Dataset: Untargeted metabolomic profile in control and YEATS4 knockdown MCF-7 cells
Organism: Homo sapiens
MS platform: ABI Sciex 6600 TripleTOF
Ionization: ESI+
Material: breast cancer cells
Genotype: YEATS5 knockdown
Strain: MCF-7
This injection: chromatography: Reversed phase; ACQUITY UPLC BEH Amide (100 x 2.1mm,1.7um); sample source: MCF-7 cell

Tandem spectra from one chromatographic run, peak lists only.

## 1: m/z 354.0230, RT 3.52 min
**over 50%** 59.0609,190.0105,196.0260,313.9076
**15 to 50%** 100.9715,125.0268,137.0475,150.0619,159.0572,163.0935,174.0436,203.0914,214.9562,258.9768

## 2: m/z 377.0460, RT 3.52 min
**over 50%** 256.9769
**15 to 50%** 85.0756,98.9817,127.0986,140.0282,152.0655,163.1311,184.0793,214.9603,225.9921,226.2309,253.9870,261.0390,341.0610

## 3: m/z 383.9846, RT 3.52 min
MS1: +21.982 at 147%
**over 50%** 137.0475
**15 to 50%** 70.0702,95.9585,198.9767,207.9043,226.7491,241.9971,250.0337,254.9578,260.9709,280.9291,282.9798,313.7956,315.1139

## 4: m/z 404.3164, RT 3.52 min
**over 50%** 136.0670,137.0491,253.1858
**15 to 50%** 55.0520,60.0816,61.9699,114.9097,118.0432,138.1008,156.8054,174.0417,196.8809,252.1850,404.3138

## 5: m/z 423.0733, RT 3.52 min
**over 50%** 215.1334,272.0077,296.9474
**15 to 50%** 82.8811,174.0436,196.0240,208.8761,253.1836,255.2990,264.9705,275.0548,277.8636,293.1334,300.3622

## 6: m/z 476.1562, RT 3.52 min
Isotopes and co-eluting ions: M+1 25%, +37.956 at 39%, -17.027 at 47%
**over 50%** 89.0658,356.9201
**15 to 50%** 94.0735,140.1014,156.0741,197.0229,207.1168,223.2099,257.9872,299.9410,323.9667,328.8773,334.8836,363.0396

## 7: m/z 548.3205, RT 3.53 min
**over 50%** 82.0745,363.3047
**15 to 50%** 96.8803,108.8541,160.9896,171.8056,202.9332,203.7749,244.8145,272.7592,274.0419,307.6741,317.0203,319.0378

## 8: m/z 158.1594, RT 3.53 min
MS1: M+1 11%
**over 50%** 58.0661,98.9775
**15 to 50%** 57.9355,67.0587,84.0830,85.0665
**4 to 15%** 54.9884,57.0723,70.0702,71.0606,71.9507,72.0796,74.9095,77.0422

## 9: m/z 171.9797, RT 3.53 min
**over 50%** 72.0819,89.0380,96.0439,155.0680
**15 to 50%** 41.0379,55.0562,56.9641,58.0672,70.0572,74.8828,83.0641,98.9789,126.1292,128.0590

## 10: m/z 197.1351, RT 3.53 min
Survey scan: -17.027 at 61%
**over 50%** 152.0621
**15 to 50%** 110.0362,135.0362
**4 to 15%** 46.0663

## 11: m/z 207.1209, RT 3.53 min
**over 50%** 120.0842
**15 to 50%** 103.0566
**4 to 15%** 42.0342,79.0547,107.0552,161.1163

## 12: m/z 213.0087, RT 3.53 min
**over 50%** 120.0827
**15 to 50%** 44.0505,60.0533,61.0364,70.0655,72.9448,77.0385,83.9683,95.0602,98.9775,112.9222,135.0296,196.0968,197.0998

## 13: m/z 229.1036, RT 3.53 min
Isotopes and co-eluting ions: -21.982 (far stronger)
**over 50%** 56.9662,146.9211
**15 to 50%** 52.0584,78.0545,84.0778,92.9171,99.0433,102.9368,107.8462,145.9908,146.1181,152.0621,153.1715,183.0701

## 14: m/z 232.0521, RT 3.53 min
**over 50%** 85.0302,98.9775,127.8364,174.0399
**15 to 50%** 45.0485,56.9672,72.9400,144.0799,149.8622,156.0531,168.1010,169.0938,184.0755,225.9055

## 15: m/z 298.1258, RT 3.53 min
**over 50%** 98.9761,256.9746
**4 to 15%** 54.9884,136.0670,149.0530,154.9367,166.0755,196.9479,198.9628,214.9582,274.9849

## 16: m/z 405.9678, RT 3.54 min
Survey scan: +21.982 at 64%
**over 50%** 98.9831,111.0602,256.9701,298.3537,348.0155
**15 to 50%** 116.0696,136.0637,149.0324,162.9804,166.0683,180.9220,185.8530,187.2312,192.1572

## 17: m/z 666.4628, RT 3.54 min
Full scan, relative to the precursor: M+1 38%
**over 50%** 184.0831,666.4680
**15 to 50%** 56.0313,89.0605,96.0218,107.9411,119.0822,120.8648,172.1078,174.9328,209.9336,235.1767,235.8949,263.2005

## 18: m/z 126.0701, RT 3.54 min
**over 50%** 69.0376,81.0477,109.0448
**15 to 50%** 41.0064,42.9899,48.0668,49.0048,55.0833,55.9556,58.0672,72.9340,84.0740,84.9965,113.0044

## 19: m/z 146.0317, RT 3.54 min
**over 50%** 58.9961
**15 to 50%** 100.0247
**4 to 15%** 57.9880,86.9944

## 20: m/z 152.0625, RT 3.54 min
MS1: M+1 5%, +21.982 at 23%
**over 50%** 135.0346
**15 to 50%** 110.0392
**4 to 15%** 43.0304,55.0301,82.0414,107.0377,152.0621

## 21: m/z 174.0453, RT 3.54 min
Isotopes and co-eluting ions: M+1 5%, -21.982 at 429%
**over 50%** 135.0362
**15 to 50%** 107.0377,110.0362
**4 to 15%** 55.0291,82.0465,109.0566,130.0723,152.0569

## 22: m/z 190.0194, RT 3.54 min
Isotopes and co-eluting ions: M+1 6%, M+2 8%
**over 50%** 56.0503,65.9664,69.0738,77.9875,92.9537,117.0482,118.0646,120.0488,128.0892,143.0948,145.0820,146.0655,149.0221,151.0949

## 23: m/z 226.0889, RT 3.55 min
**over 50%** 102.9696,120.0565,208.0746
**15 to 50%** 45.0363,55.0124,75.9482,77.0397,81.0502,82.9988,84.0018,93.0499,95.0671,97.0907,101.0054

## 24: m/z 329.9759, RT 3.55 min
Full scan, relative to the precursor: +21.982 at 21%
**over 50%** 136.0654
**15 to 50%** 223.9601
**4 to 15%** 85.0302,94.0340,98.9901,146.8887,159.9446,161.0681,194.8256,203.9616,223.2141,228.9086,269.9464,270.9240

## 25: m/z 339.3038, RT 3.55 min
**over 50%** 256.9769
**15 to 50%** 98.9775,152.0638
**4 to 15%** 274.9850

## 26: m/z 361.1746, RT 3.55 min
**over 50%** 174.0473,256.9769
**15 to 50%** 98.9775,210.1250,238.9591,240.9947
**4 to 15%** 48.9920,90.9914,97.1073,152.0603,154.9420,198.9886,214.9665,223.7940

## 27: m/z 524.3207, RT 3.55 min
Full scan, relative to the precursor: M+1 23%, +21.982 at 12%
**over 50%** 339.3010

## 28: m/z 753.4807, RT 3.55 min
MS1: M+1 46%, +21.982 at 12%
**over 50%** 184.0812,339.3036,753.4871
**15 to 50%** 675.5072
**4 to 15%** 69.0750,167.9371,181.1357,191.1475,227.2192,316.8727,338.2638,482.1543,666.4427,709.4658

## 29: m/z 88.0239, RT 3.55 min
**over 50%** 58.9961
**15 to 50%** 40.9497,41.9923,43.0230,44.0533,45.0730,46.0673,47.0434,48.0737,53.0497,56.0471,57.9901,60.0272,88.0211

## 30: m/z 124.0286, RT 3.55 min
**over 50%** 42.0342
**4 to 15%** 82.9988,111.0069

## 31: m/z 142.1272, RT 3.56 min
**over 50%** 55.0573,56.9863,80.0500,82.9988,100.9729
**15 to 50%** 42.0269,43.0065,44.0122,56.0482,81.0464,97.0395,98.0987,111.0099,111.9833

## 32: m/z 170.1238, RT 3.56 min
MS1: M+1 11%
**over 50%** 55.0562
**15 to 50%** 41.0379,44.0150,57.0744,67.0552,68.0521,70.0678,79.0585,81.0730,82.0668,83.0911,91.0517,93.0594,97.1032

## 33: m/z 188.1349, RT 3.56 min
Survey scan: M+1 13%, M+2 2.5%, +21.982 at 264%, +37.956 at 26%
**over 50%** 55.0552,83.0885
**15 to 50%** 67.0541,79.0560,81.0742,97.1032,107.0886
**4 to 15%** 57.0691,69.0738,72.0843,93.0716,100.0739,124.1124,125.1007

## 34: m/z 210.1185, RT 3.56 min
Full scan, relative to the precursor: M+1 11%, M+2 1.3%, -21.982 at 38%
**over 50%** 59.0609
**4 to 15%** 42.0342,55.0562,57.0352,70.0666,88.0792,106.0875,107.0886,118.0875,140.0581,168.0610

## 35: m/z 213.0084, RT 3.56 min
**over 50%** 56.9662,59.0609,72.9460,112.9252
**15 to 50%** 74.0629,81.9968,82.9976,98.9817,107.0232,108.0609,111.0795,112.0518,120.0673,125.9935

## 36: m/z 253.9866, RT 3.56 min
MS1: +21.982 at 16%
**over 50%** 127.9890
**15 to 50%** 56.9683,72.9472,103.0652,125.9872,152.0673,207.9874
**4 to 15%** 60.0653,70.0666,81.9981,98.9817,106.0933,110.0790,116.1438

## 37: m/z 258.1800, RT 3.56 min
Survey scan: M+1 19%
**over 50%** 85.0315,98.9789
**15 to 50%** 126.0708
**4 to 15%** 60.0805,69.0738,99.9826,112.9297,154.9368

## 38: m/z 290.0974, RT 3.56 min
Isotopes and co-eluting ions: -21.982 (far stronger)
**over 50%** 98.9789,174.0436
**15 to 50%** 85.0289,106.0079,124.1217,126.0693,139.0653,152.0759,233.9391,242.2683,276.7286
**4 to 15%** 55.0614,56.8941,57.9494

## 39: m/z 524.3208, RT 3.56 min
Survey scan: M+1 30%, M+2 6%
**over 50%** 339.3010

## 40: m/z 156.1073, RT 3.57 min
**over 50%** 83.0616,110.0746
**15 to 50%** 84.0843,93.0459,96.0880,156.1075
**4 to 15%** 41.0424,43.9619,56.9662,58.0715,68.0544,70.9588,72.0903,72.9376

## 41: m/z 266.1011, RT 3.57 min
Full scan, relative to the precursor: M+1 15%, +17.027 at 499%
**over 50%** 136.0638
**15 to 50%** 137.0705,148.0664
**4 to 15%** 82.0325,87.0482,121.0518,149.0719,150.0567,162.0792,177.0732,179.0818

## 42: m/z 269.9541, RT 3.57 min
**over 50%** 137.0508,138.0529
**15 to 50%** 136.0638
**4 to 15%** 69.0318,85.0328,86.0115,95.0589,96.0880,98.8783,98.9790,138.9576,152.0656,154.9403,231.0804

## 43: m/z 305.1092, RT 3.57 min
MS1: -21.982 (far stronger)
**over 50%** 136.0654
**4 to 15%** 46.0682,54.8999,73.0036,82.0299,98.9790,101.0294,112.0473,113.0582,119.0393,120.0858,146.9245,148.0664,287.0894

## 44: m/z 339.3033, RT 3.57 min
**over 50%** 256.9724
**15 to 50%** 98.9762
**4 to 15%** 67.0564,97.1004,152.0656,214.9624,274.9873

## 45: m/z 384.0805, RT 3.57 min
**over 50%** 256.9724
**15 to 50%** 42.0050,46.0721,50.0174,88.0291,98.9790,118.0356,134.0288,155.8741,182.0808,182.9979,197.1117,223.9833,293.9907

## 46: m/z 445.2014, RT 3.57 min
**over 50%** 137.0458,160.0815,312.9349
**15 to 50%** 330.9552,384.9568,402.9671
**4 to 15%** 133.0690,167.0804,177.1162,184.8428,229.9836,230.0945,236.9451,254.8838

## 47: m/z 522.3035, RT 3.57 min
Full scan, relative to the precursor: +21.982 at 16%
**over 50%** 337.2874
**15 to 50%** 95.0904,137.0508,159.1884,195.9926,199.7923,208.2672,255.9619,271.9591,312.9398,330.9757,331.9531,379.8342,384.9513

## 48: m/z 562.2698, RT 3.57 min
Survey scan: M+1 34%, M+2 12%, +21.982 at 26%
**over 50%** 457.2149,475.2391
**15 to 50%** 319.7738,337.2823
**4 to 15%** 46.0663,68.0092,100.0500,116.9677,137.0327,138.0215,160.0815,184.8180,186.9313,192.9666

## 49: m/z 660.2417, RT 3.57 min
**over 50%** 457.2089,475.2177,600.2079
**15 to 50%** 130.8974,144.1137,180.8067,212.9561,309.9388,317.9469,321.0593,354.3098,361.8330,410.0736,419.1563

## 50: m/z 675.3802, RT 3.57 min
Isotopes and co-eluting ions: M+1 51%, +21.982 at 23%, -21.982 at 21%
**over 50%** 415.3354
**15 to 50%** 184.1613,190.0299,203.8512,209.8115,236.2232,273.7884,287.8757,321.2482,348.3748,358.2703,415.1121,479.9997,615.9934

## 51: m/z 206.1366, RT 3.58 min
**over 50%** 83.0001
**15 to 50%** 111.0069,124.0278,149.0667,150.0705,206.1350
**4 to 15%** 72.9880,76.0205,105.0637,119.0240,132.0722,133.0479,133.9621,143.8911

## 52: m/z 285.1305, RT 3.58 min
**over 50%** 136.0670,137.0656
**15 to 50%** 133.1144,138.0711
**4 to 15%** 69.0726,71.9686,83.0488,91.9861,104.8607,120.0150,148.0681,156.9568,174.0381,180.0705

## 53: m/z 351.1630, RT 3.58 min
**over 50%** 122.0745,152.0604,230.0945
**15 to 50%** 57.0553,64.0672,116.0772,136.0621,156.9568,165.1152,187.1235,202.9673,203.9897,207.0683,342.7866

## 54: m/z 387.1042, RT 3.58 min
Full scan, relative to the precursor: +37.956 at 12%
**over 50%** 136.0621
**15 to 50%** 67.0518,72.0843,79.0572,86.0910,128.9432,135.0966,139.9418,146.1759,162.1186,172.1890,178.0789,185.8703,278.9587

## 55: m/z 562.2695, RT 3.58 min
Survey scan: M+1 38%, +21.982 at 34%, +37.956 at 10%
**over 50%** 457.2089
**15 to 50%** 475.2514,502.0278
**4 to 15%** 86.0975,95.0274,135.9015,136.8814,138.9195,147.9176,168.0319,174.9960,192.0248,210.1923,214.8285

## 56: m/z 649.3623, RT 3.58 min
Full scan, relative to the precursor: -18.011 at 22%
**over 50%** 389.3258,457.2239,475.2269
**15 to 50%** 169.0189,176.8059,193.9713,222.8028,259.8393,261.0481,276.1561,284.0826,328.1005,361.3386,422.3099

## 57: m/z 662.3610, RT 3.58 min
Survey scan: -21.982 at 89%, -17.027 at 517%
**over 50%** 385.2905
**4 to 15%** 155.0120,311.2491,482.2285,618.2732

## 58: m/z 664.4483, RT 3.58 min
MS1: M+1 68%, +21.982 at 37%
**over 50%** 184.0774,387.3069,664.4489
**15 to 50%** 385.2905,552.3552,608.4164
**4 to 15%** 86.0962,141.8618,160.0922,161.9165,199.0184,201.9635,277.7325,607.4081

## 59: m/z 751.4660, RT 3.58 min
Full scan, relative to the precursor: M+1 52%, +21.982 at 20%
**over 50%** 184.0774,673.4816
**15 to 50%** 127.9080,146.8700,317.8617,387.3097,664.4634,707.4833
**4 to 15%** 142.0661,149.9758,166.0701,175.2248,193.2087,209.9540

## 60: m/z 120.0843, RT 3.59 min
**over 50%** 58.0693,59.0750,102.0959
**15 to 50%** 40.0268,42.0342,45.0353,46.0301,48.0211,51.9733,53.0150,54.0855,56.0513,77.0459,91.0598
